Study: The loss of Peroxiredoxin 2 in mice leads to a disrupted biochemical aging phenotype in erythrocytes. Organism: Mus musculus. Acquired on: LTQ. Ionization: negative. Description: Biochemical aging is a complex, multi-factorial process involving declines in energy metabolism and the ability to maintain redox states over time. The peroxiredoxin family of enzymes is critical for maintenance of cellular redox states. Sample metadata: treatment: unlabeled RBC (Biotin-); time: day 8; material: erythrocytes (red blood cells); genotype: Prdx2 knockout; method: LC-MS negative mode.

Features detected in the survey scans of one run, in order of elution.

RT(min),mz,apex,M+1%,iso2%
3.47,399.1,1.5e3,-,-
3.48,136.2,1.0e4,-,-
3.48,440.4,2.6e3,-,-
3.48,268.2,1.5e3,-,-
3.48,590.2,1.5e3,-,-
3.48,434.1,1.9e3,-,-
3.48,572.6,1.5e3,-,-
3.49,267.0,3.4e3,-,-
3.49,551.4,1.4e3,-,-
3.49,539.7,1.4e3,-,-
3.50,325.1,2.0e3,-,-
3.50,431.4,1.8e3,-,-
3.50,344.5,1.7e3,-,-
3.50,294.3,1.6e3,-,-
3.50,353.2,1.4e3,-,-
3.51,400.2,2.2e3,-,-
3.51,492.5,1.4e3,-,-
3.51,328.4,3.2e3,-,-
3.51,492.1,1.7e3,-,-
3.51,266.5,1.7e3,-,-
3.51,497.6,1.5e3,-,-
3.51,523.9,1.4e3,-,-
3.52,144.3,1.0e4,-,-
3.52,313.2,7.0e3,-,-
3.52,378.7,3.1e3,-,-
3.52,216.3,2.0e3,-,-
3.52,456.8,1.7e3,-,-
3.52,612.1,1.4e3,-,-
3.53,122.4,1.1e4,-,-
3.53,502.5,1.8e3,-,-
3.53,442.0,1.6e3,-,-
3.53,371.8,1.4e3,-,-
3.54,441.2,3.0e3,-,-
3.54,474.4,2.2e3,-,-
3.54,331.5,1.6e3,-,-
3.55,476.3,4.8e3,-,-
3.55,954.4,3.3e3,45,-
3.55,325.5,1.8e3,-,-
3.55,442.5,1.7e3,-,-
3.55,477.6,1.5e3,-,-
3.55,340.6,1.5e3,-,-
3.55,202.2,3.9e3,-,-
3.55,440.7,3.1e3,-,-
3.55,357.1,1.5e3,-,-
3.56,156.4,3.5e3,-,-
3.57,396.6,2.0e3,-,-
3.57,430.6,1.7e3,-,-
3.57,401.0,1.5e3,-,-
3.58,221.1,4.8e3,-,-
3.58,356.6,3.2e3,-,-
3.58,250.3,2.9e3,-,-
3.58,379.9,1.4e3,-,-
3.58,381.6,1.4e3,-,-
3.59,365.3,1.9e3,-,-
3.59,911.7,1.6e3,-,-
3.59,480.8,1.6e3,-,-
3.59,504.3,1.5e3,-,-
3.60,469.1,6.1e3,32,-
3.60,364.2,4.2e3,-,-
3.60,329.5,2.1e3,-,-
3.60,308.5,1.6e3,-,-
3.60,412.5,1.4e3,-,-
3.61,259.1,2.0e3,-,-
3.61,300.4,2.0e3,-,-
3.61,338.2,2.0e3,-,-
3.61,304.2,1.8e3,-,-
3.61,315.4,1.7e3,-,-
3.61,302.4,1.6e3,-,-
3.61,552.6,1.6e3,-,-
3.61,464.3,1.4e3,-,-
3.62,513.0,2.5e3,-,-
3.62,246.9,1.8e3,-,-
3.63,512.5,2.2e3,-,-
3.63,413.1,1.4e3,-,-
3.64,224.1,3.9e3,-,-
3.64,267.2,2.8e3,-,-
3.64,286.6,2.8e3,-,-
3.64,312.7,4.3e3,-,-
3.64,333.7,2.7e3,-,-
3.64,502.0,1.7e3,-,-
3.64,363.5,1.5e3,-,-
3.64,343.2,1.5e3,-,-
3.65,325.2,6.9e3,-,-
3.65,344.8,1.6e3,-,-
3.65,482.7,1.5e3,-,-
3.65,360.8,1.4e3,-,-
3.66,326.3,3.1e3,-,-
3.66,592.1,1.4e3,-,-
3.67,367.4,1.9e3,-,-
3.67,268.2,1.7e3,-,-
3.67,413.9,1.5e3,-,-
3.67,455.5,1.4e3,-,-
3.67,518.3,1.4e3,-,-
3.67,472.9,1.5e3,-,-
3.67,476.7,1.5e3,-,-
3.67,252.4,1.4e3,-,-
3.68,434.3,1.8e3,-,-
3.68,307.3,1.6e3,-,-
3.68,447.8,1.5e3,-,-
3.69,266.8,2.5e3,-,-
